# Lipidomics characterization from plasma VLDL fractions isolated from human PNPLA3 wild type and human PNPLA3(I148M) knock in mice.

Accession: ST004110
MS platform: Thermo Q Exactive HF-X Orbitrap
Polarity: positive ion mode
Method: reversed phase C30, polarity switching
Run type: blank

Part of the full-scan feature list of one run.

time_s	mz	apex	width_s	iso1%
1496	688.6364	5.3e5	93	-
1496	911.9242	4.0e5	7	-
1496	755.7744	3.5e5	14	-
1496	977.0006	4.9e5	29	-
1496	1141.1396	4.5e5	9	-
1496	901.9074	4.2e5	16	-
1496	363.3103	3.6e5	36	-
1497	257.1242	4.4e5	69	-
1497	232.1121	3.8e5	20	-
1498	276.1066	5.2e5	33	-
1498	209.1535	4.0e5	23	-
1498	213.0981	3.4e5	7	-
1499	739.5722	5.0e5	19	-
1499	1153.1751	4.9e5	29	-
1499	239.0800	4.9e5	12	-
1499	797.8219	4.9e5	26	-
1499	359.1672	4.6e5	10	-
1499	279.0932	4.6e5	36	-
1499	562.5750	4.0e5	13	-
1500	928.9277	4.6e5	7	-
1500	882.9506	3.6e5	10	-
1500	285.1668	3.5e5	7	-
1500	244.1654	3.1e5	3	-
1501	1054.0968	5.2e5	11	-
1501	1082.1285	4.8e5	10	-
1501	681.5955	4.8e5	72	-
1501	451.4509	4.7e5	6	-
1501	1049.0565	4.4e5	3	-
1501	640.5861	3.6e5	16	-
1501	534.5438	3.4e5	21	-
1501	563.5759	2.9e5	14	-
1502	269.0644	5.2e5	59	-
1502	231.1450	4.0e5	27	-
1502	674.7002	3.8e5	10	-
1502	778.7837	4.6e5	15	-
1502	1168.1647	4.4e5	10	-
1502	719.6500	4.2e5	22	-
1502	772.6758	4.0e5	9	-
1502	336.3258	3.9e5	23	-
1502	787.8268	3.3e5	12	-
1503	887.9163	5.2e5	17	-
1503	955.0105	5.0e5	22	-
1503	1033.0631	4.3e5	11	-
1503	1050.0588	3.9e5	6	-
1503	734.7279	3.6e5	13	-
1503	595.5235	3.4e5	10	-
1504	526.5018	4.6e5	17	-
1504	789.7872	4.5e5	24	-
1504	517.2562	4.4e5	28	-
1504	215.1254	4.2e5	10	-
1504	309.2276	4.2e5	12	-
1504	911.9235	3.9e5	18	-
1504	243.1089	3.9e5	30	-
1504	1106.1970	3.7e5	22	-
1504	1108.1406	3.2e5	7	-
1504	249.1704	3.0e5	10	-
1505	374.3029	4.9e5	28	-
1505	512.3012	4.1e5	17	-
1505	855.7870	3.3e5	4	-
1505	748.5255	3.3e5	10	-
1505	344.2277	2.9e5	8	-
1506	817.8183	4.7e5	47	-
1506	350.2979	4.1e5	16	-
1506	997.0233	3.7e5	5	-
1506	624.6106	3.7e5	13	-
1506	652.6423	3.2e5	11	-
1507	873.8813	4.3e5	16	-
1507	364.3419	4.2e5	36	-
1507	256.1755	3.9e5	14	-
1507	421.3515	3.7e5	15	-
1507	224.8077	3.6e5	10	-
1508	1140.1359	5.0e5	25	-
1508	567.4919	4.8e5	6	-
1508	1053.0830	3.1e5	10	-
1508	978.0030	2.9e5	11	-
1509	229.1546	4.4e5	43	-
1509	231.1590	4.0e5	14	-
1509	752.5215	3.7e5	14	-
1509	339.0514	3.4e5	14	-
1509	834.8467	3.0e5	8	-
1509	227.1753	5.1e5	77	-
1509	706.6967	5.1e5	17	-
1509	549.4813	5.0e5	33	-
1509	1180.2025	4.9e5	38	-
1509	882.9492	4.9e5	9	-
1509	766.7197	4.7e5	11	-
1509	760.7553	4.4e5	22	-
1509	269.1970	4.4e5	7	-
1509	201.1597	4.0e5	25	-
1509	680.6386	4.0e5	8	-
1509	463.4872	3.7e5	23	-
1509	359.1672	3.7e5	17	-
1509	1211.2193	3.1e5	3	-
1510	705.6377	5.6e5	118	-
1510	1051.0729	5.5e5	16	-
1510	483.4086	4.7e5	43	-
1510	1093.1541	4.6e5	21	-
1510	554.5327	4.6e5	35	-
1510	257.1245	4.6e5	23	-
1510	540.5170	4.1e5	7	-
